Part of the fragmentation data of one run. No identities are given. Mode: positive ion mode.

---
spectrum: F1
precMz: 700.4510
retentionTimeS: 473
mass: [103.044,117.094,157.105,157.126,175.135,184.078,186.127,233.181,313.201,389.255,391.193,449.233,671.447,681.405,697.419,700.450]
RelativeIntensity: [2,5,1,2,4,2,2,2,2,2,2,1,2,1,1,100]

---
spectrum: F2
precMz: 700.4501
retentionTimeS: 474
mass: [108.092,117.095,118.099,157.109,157.128,175.137,184.080,186.127,233.178,235.125,331.213,333.155,389.253,391.191,449.240,487.326,507.290,623.366,664.402,671.457,671.943,681.407,698.446,700.450]
RelativeIntensity: [1,4,1,2,2,4,2,1,2,1,1,1,1,2,1,1,2,1,1,1,2,1,1,100]

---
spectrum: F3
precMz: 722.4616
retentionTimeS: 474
mass: [81.035,87.048,99.086,103.041,103.081,115.079,117.096,131.072,133.088,157.107,175.136,255.162,313.203,319.137,371.241,389.250,435.230,447.300,493.260,609.346,693.448,722.464]
RelativeIntensity: [1,2,5,2,1,1,8,2,2,3,2,1,2,1,1,3,1,2,1,2,2,100]

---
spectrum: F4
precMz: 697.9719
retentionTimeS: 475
mass: [87.047,99.085,103.042,117.096,157.108,175.137,186.127,233.177,313.201,331.210,333.160,389.257,391.197,447.294,507.285,565.320,623.365,694.474,694.957,695.471,696.415]
RelativeIntensity: [14,14,18,100,24,68,25,31,19,19,13,20,19,18,20,17,16,59,35,16,12]

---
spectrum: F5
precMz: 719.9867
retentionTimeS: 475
mass: [87.047,99.086,103.042,117.096,157.109,175.137,177.123,233.178,306.282,377.176,389.250,390.255,447.290,551.305,715.986,716.477,716.975,717.479]
RelativeIntensity: [16,15,42,100,19,54,16,19,25,24,15,14,16,15,18,82,51,17]

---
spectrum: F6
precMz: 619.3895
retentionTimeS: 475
mass: [103.080,117.094,131.075,175.137,519.320,539.996,557.364,583.373,583.883,619.389]
RelativeIntensity: [4,6,9,5,4,3,3,24,11,100]

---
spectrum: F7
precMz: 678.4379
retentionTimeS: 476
mass: [99.085,103.044,115.079,117.096,131.074,157.110,163.098,175.134,186.127,233.176,313.207,347.169,371.239,405.209,447.301,463.255,637.385,638.379,649.447,649.925,678.438]
RelativeIntensity: [2,1,1,6,1,1,1,2,1,1,1,2,1,2,2,2,1,1,2,1,100]

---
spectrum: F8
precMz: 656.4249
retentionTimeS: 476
mass: [99.086,117.095,131.075,175.136,186.130,233.176,291.228,361.193,419.202,477.272,593.361,596.401,627.418,628.426,651.402,656.423]
RelativeIntensity: [2,2,1,4,1,1,1,2,1,2,1,1,1,2,1,100]

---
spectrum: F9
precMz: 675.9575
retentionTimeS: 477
mass: [89.063,103.041,108.090,115.080,117.094,131.070,133.092,157.108,175.137,186.127,233.180,331.218,347.177,389.251,405.217,463.258,521.291,579.338,637.388,649.439,672.451,672.943]
RelativeIntensity: [36,42,36,37,93,51,35,36,100,51,58,45,49,56,47,39,61,40,58,80,99,76]

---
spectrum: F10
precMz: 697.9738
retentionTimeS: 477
mass: [99.084,103.044,117.094,175.136,186.128,233.181,389.257,391.205,623.362,649.439,671.450,671.949,681.416,682.413,693.962,694.462,694.971,695.431,695.471,696.464]
RelativeIntensity: [24,27,65,73,29,40,33,25,24,26,29,23,39,22,30,100,53,21,23,25]

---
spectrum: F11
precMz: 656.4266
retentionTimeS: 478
mass: [87.051,115.079,117.094,131.073,175.135,233.177,313.203,361.185,371.243,389.255,477.268,487.318,535.316,536.315,593.345,627.428,627.932,653.392,656.423]
RelativeIntensity: [1,1,2,2,2,2,2,3,2,2,3,1,1,1,2,3,2,1,100]

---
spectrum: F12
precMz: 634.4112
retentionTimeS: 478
mass: [87.048,99.084,117.094,131.075,175.137,233.176,313.208,331.213,433.242,491.292,549.321,605.404,605.909,607.370,631.417,634.412]
RelativeIntensity: [2,3,3,2,3,2,2,1,2,2,2,2,2,2,2,100]

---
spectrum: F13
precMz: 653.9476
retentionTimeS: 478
mass: [117.093,147.069,175.136,186.127,263.150,313.206,477.267,593.343,627.415,650.430,650.943,651.399]
RelativeIntensity: [76,34,78,47,39,49,48,45,49,100,47,45]

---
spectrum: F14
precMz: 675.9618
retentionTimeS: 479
mass: [117.096,175.135,233.180,389.251,638.420,672.451,672.957]
RelativeIntensity: [28,34,49,26,26,100,32]

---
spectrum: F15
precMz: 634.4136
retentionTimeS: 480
mass: [103.043,117.095,157.124,175.136,375.208,433.248,549.334,598.915,605.417,605.913,606.406,607.383,630.874,631.404,634.412]
RelativeIntensity: [2,4,1,5,3,1,1,2,3,3,2,1,1,2,100]

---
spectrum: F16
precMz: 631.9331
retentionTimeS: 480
mass: [115.080,117.094,175.135,233.180,313.197,375.204,389.256,491.282,498.805,549.331,605.415,607.378,628.414,628.925]
RelativeIntensity: [46,78,49,62,45,56,39,36,30,32,100,32,40,31]

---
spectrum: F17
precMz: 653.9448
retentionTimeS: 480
mass: [117.096,131.073,175.134,233.182,336.071,361.175,419.233,477.272,593.357,650.440,650.937]
RelativeIntensity: [18,19,16,29,16,17,18,16,17,100,47]

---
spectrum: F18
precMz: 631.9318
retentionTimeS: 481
mass: [99.085,117.095,175.135,313.201,375.203,433.246,491.285,628.343,628.424,628.922]
RelativeIntensity: [47,67,72,58,60,68,51,59,100,59]

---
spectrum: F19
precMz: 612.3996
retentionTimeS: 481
mass: [175.134,279.234,389.224,583.389,583.900,612.398]
RelativeIntensity: [3,3,3,5,3,100]

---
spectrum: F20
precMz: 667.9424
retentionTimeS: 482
mass: [99.085,117.094,131.074,175.138,233.177,621.416,634.415,634.911,635.409,664.418,665.407]
RelativeIntensity: [30,30,72,26,30,29,100,61,54,47,34]

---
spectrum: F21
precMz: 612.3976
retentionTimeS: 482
mass: [117.057,117.095,175.139,279.240,331.172,389.218,447.255,447.297,583.391,583.890,584.387,612.397]
RelativeIntensity: [3,6,5,3,3,3,4,2,5,4,3,100]

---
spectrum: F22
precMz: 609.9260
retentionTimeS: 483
mass: [117.059,117.093,175.139,331.208,389.259,447.259,505.297,583.404,583.884,606.419,606.908]
RelativeIntensity: [47,100,77,53,43,45,50,76,62,46,56]

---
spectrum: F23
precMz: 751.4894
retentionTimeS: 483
mass: [108.090,115.079,117.097,133.088,157.110,175.138,176.141,233.174,313.202,331.214,377.178,389.248,609.356,667.369,748.487,751.485]
RelativeIntensity: [2,3,4,2,2,7,4,5,3,3,4,3,3,3,4,100]

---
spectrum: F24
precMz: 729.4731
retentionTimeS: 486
mass: [87.049,99.085,103.042,108.090,115.080,117.094,131.073,157.110,158.079,175.136,186.128,215.148,233.179,291.221,313.198,331.223,333.156,371.232,389.252,391.192,429.288,447.297,448.302,449.236,507.275,565.317,623.367,681.409,727.462,729.472]
RelativeIntensity: [1,2,2,1,1,4,2,3,1,7,3,1,3,1,1,1,2,1,1,2,1,2,1,1,2,2,2,2,1,100]

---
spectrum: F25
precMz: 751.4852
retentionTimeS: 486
mass: [99.085,101.100,103.043,115.081,117.095,133.091,137.110,151.070,157.109,175.136,180.089,233.183,255.163,313.204,319.141,331.217,371.243,377.178,389.251,435.215,447.285,505.333,603.404,609.354,667.392,725.427,748.487,749.495,751.486]
RelativeIntensity: [2,2,2,3,12,2,1,2,3,5,1,3,2,2,2,2,3,1,2,2,1,2,2,3,3,2,1,2,100]

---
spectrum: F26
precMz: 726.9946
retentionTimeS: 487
mass: [87.049,99.084,103.041,108.091,117.096,157.105,157.125,166.131,175.136,186.130,233.180,235.118,313.206,333.158,371.248,389.256,391.196,447.306,449.234,505.324,507.278,565.316,623.370,681.417,700.470,723.477,723.978]
RelativeIntensity: [21,56,30,50,100,22,32,16,83,21,43,17,21,38,18,20,17,25,24,19,31,34,19,24,25,74,48]

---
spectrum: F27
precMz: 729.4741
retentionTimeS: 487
mass: [81.035,87.047,97.068,99.084,103.042,108.090,115.081,117.095,131.074,157.110,158.080,175.137,186.126,233.178,234.180,255.158,291.222,313.202,333.156,371.242,389.252,391.199,447.294,449.239,505.350,565.325,623.358,681.405,700.465,729.471]
RelativeIntensity: [1,2,1,2,3,2,1,8,2,3,2,6,3,2,1,2,1,1,2,1,3,2,2,2,1,3,2,2,2,100]

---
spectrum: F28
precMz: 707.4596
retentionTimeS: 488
mass: [87.048,99.084,108.090,115.081,117.095,157.125,175.137,184.075,233.177,291.224,331.210,347.170,371.241,389.247,405.212,447.295,521.298,579.333,638.392,695.410,707.459]
RelativeIntensity: [2,2,2,2,7,3,5,5,2,2,2,2,1,3,2,3,2,2,1,1,100]

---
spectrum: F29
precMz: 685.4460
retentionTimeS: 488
mass: [103.044,115.079,117.096,157.104,157.128,175.136,233.180,244.171,361.180,374.107,389.258,419.229,477.265,535.310,593.359,651.399,656.438,685.446]
RelativeIntensity: [3,1,6,2,2,2,3,2,2,1,3,2,2,2,2,3,1,100]

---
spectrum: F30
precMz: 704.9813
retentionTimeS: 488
mass: [87.047,108.091,117.094,131.072,157.125,175.138,184.077,215.147,233.177,313.205,405.214,447.293,463.266,505.332,579.341,645.419,678.450,695.416,701.469]
RelativeIntensity: [11,29,71,11,16,35,100,14,17,13,15,13,13,15,17,15,13,11,34]

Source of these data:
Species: Mus musculus
MS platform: impact
Preparation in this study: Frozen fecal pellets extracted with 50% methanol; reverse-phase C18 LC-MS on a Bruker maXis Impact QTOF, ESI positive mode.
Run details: extract: 50% methanol; treatment: Trypanosoma cruzi infection (CL+Luc); latitude and longitude as deposited: 32.84 N, 117.26 W; infection phase: post; health: Chagas disease (infected); material: feces; time: day 21 post-infection; method: LC-MS C18 positive ESI, maXis Impact
MassIVE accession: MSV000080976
